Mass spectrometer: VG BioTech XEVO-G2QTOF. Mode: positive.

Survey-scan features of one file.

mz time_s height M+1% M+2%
285.279 655 1.9e2 - -
187.131 655 1.8e2 - -
321.215 655 1.8e2 - -
526.424 657 2.9e2 - -
599.405 657 2.3e2 56 -
421.341 657 2.1e2 41 -
236.142 657 1.9e2 - -
89.009 657 1.6e2 - -
265.259 657 1.6e2 - -
268.088 657 1.2e2 - -
183.989 657 1.2e2 - -
181.122 657 3.2e2 - -
617.419 657 2.5e2 - -
504.335 657 2.2e2 - -
158.154 657 1.6e2 - -
460.319 657 1.3e2 - -
723.478 657 1.3e2 - -
235.177 658 2.6e2 - -
265.254 658 2.5e2 - -
335.196 658 2.3e2 - -
503.344 658 2.3e2 - -
702.537 658 1.6e2 - -
711.362 658 1.3e2 - -
179.070 659 2.4e2 - -
226.173 659 2.2e2 - -
549.161 659 2.0e2 - -
182.963 659 1.9e2 - -
269.245 659 1.8e2 - -
615.398 659 1.8e2 - -
394.358 659 1.7e2 - -
280.234 659 1.4e2 - -
189.958 659 1.4e2 - -
81.070 659 1.4e2 - -
102.130 659 1.3e2 - -
595.280 659 1.2e2 - -
371.252 659 3.6e2 - -
549.175 659 3.4e2 - -
353.210 659 1.6e2 - -
237.224 659 1.6e2 - -
365.170 659 1.4e2 - -
210.121 660 3.4e2 - -
181.118 660 3.1e2 - -
391.285 660 3.0e2 - -
295.229 660 2.5e2 - -
98.513 660 2.1e2 - -
679.438 660 2.0e2 - -
111.519 660 1.6e2 - -
336.046 660 1.4e2 - -
281.910 660 1.3e2 - -
199.168 660 1.1e2 - -
202.176 661 2.3e2 - -
185.120 661 1.2e2 - -
443.216 661 1.2e2 - -
235.137 662 2.9e2 - -
482.399 662 1.6e2 - -
343.226 662 1.5e2 - -
102.074 662 1.4e2 - -
124.086 662 2.3e2 - -
241.885 662 1.9e2 - -
245.113 663 2.5e2 - -
293.211 663 2.2e2 - -
591.390 663 2.2e2 - -
136.018 663 1.9e2 - -
526.432 663 1.9e2 - -
249.262 663 1.4e2 - -
282.913 665 3.4e2 - -
279.096 665 1.8e2 - -
620.256 666 3.3e2 - -
289.141 666 2.0e2 - -
185.116 666 1.2e2 - -
142.099 667 2.8e2 - -
354.341 667 2.4e2 - -
112.086 667 2.4e2 - -
236.144 667 2.1e2 - -
241.179 667 1.9e2 - -
349.183 667 1.7e2 - -
228.199 667 1.4e2 - -
409.211 667 1.2e2 - -
281.297 667 1.2e2 - -
336.325 668 1.9e2 - -
354.410 668 1.8e2 - -
235.130 668 1.3e2 - -
139.986 668 1.1e2 - -
153.133 669 3.6e2 - -
187.124 669 2.4e2 - -
109.022 669 2.1e2 - -
207.160 669 1.9e2 - -
180.991 669 1.7e2 - -
136.022 669 1.6e2 - -
184.984 670 3.1e2 - -
297.241 670 2.3e2 - -
212.129 670 2.1e2 - -
90.505 670 1.8e2 - -
172.956 670 1.3e2 - -
195.121 670 1.2e2 - -
200.163 670 2.5e2 - -
482.406 670 1.4e2 - -
100.075 671 2.2e2 - -
170.982 671 1.7e2 - -
459.320 671 1.7e2 - -
235.181 673 3.3e2 - -
561.377 673 1.6e2 - -
143.127 673 1.4e2 - -
525.232 673 1.3e2 - -
283.262 673 1.3e2 - -
473.318 673 1.3e2 - -
191.961 674 2.0e2 - -
385.271 674 1.8e2 - -
170.987 674 1.7e2 - -
441.222 674 1.7e2 - -
349.187 674 1.7e2 - -
235.138 674 1.5e2 - -
353.214 674 1.3e2 - -
130.159 675 3.0e2 - -
499.107 675 1.5e2 - -
255.165 675 1.1e2 - -
335.195 675 2.2e2 - -
170.095 675 2.0e2 - -
142.095 675 2.0e2 - -
226.167 675 1.9e2 - -
153.128 676 1.1e2 - -
207.159 677 2.6e2 - -
234.961 677 1.1e2 - -
599.410 678 1.9e2 - -
289.134 678 2.1e2 - -
277.100 678 1.3e2 - -
363.157 678 1.2e2 - -
112.021 680 1.8e2 - -
565.161 681 2.6e2 - -
200.166 681 2.1e2 - -
198.144 681 1.9e2 - -
102.090 681 1.6e2 - -
251.190 681 1.4e2 - -
611.192 681 1.2e2 - -
394.220 682 2.8e2 - -
142.097 682 1.8e2 - -
349.172 682 1.7e2 - -
189.960 682 1.6e2 - -
111.015 682 1.5e2 - -
179.063 682 1.3e2 - -
136.024 683 2.1e2 - -
610.194 683 1.6e2 - -
631.115 683 1.4e2 - -
186.980 683 1.3e2 - -
479.312 683 1.1e2 - -
525.212 683 1.1e2 - -
645.255 684 2.7e2 - -
609.292 684 2.1e2 - -
353.205 684 1.2e2 - -
422.298 685 2.4e2 - -
354.414 685 1.9e2 - -
187.129 685 1.7e2 - -
140.993 685 1.6e2 - -
236.144 685 1.6e2 - -
128.103 686 3.3e2 - -
279.092 686 1.7e2 - -
112.085 687 2.4e2 - -
566.152 687 1.7e2 - -
187.123 687 1.6e2 - -
231.099 687 1.6e2 - -
191.958 687 1.2e2 - -
284.293 688 3.2e2 - -
183.989 688 3.0e2 - -
367.182 688 2.9e2 - -
289.140 688 2.5e2 - -
523.862 688 2.1e2 - -
876.653 688 1.5e2 - -
279.155 689 3.5e2 - -
226.182 689 3.0e2 - -
512.804 689 3.0e2 100 -
143.125 689 2.4e2 - -
200.163 689 2.3e2 - -
744.601 690 1.9e2 - -
920.696 690 1.6e2 - -
212.129 690 1.2e2 - -
479.826 691 2.9e2 - -
235.179 691 1.9e2 - -
198.148 691 1.6e2 - -
679.443 691 1.3e2 - -
231.103 691 1.2e2 - -
526.302 691 1.2e2 - -
490.787 692 2.0e2 - -
371.317 692 1.8e2 - -
899.608 692 1.5e2 - -
556.836 692 1.4e2 - -
656.535 693 3.7e2 - -
349.185 693 3.6e2 - -
124.084 693 2.6e2 - -
788.606 693 2.2e2 - -
112.017 693 1.8e2 - -
409.271 693 1.7e2 - -
282.911 693 1.4e2 - -
899.589 693 1.2e2 - -
809.508 693 2.3e2 - -
701.560 693 1.9e2 - -
89.501 693 1.7e2 - -
723.481 693 1.4e2 - -
525.219 693 1.3e2 - -
112.020 693 1.2e2 - -
139.988 693 1.2e2 - -
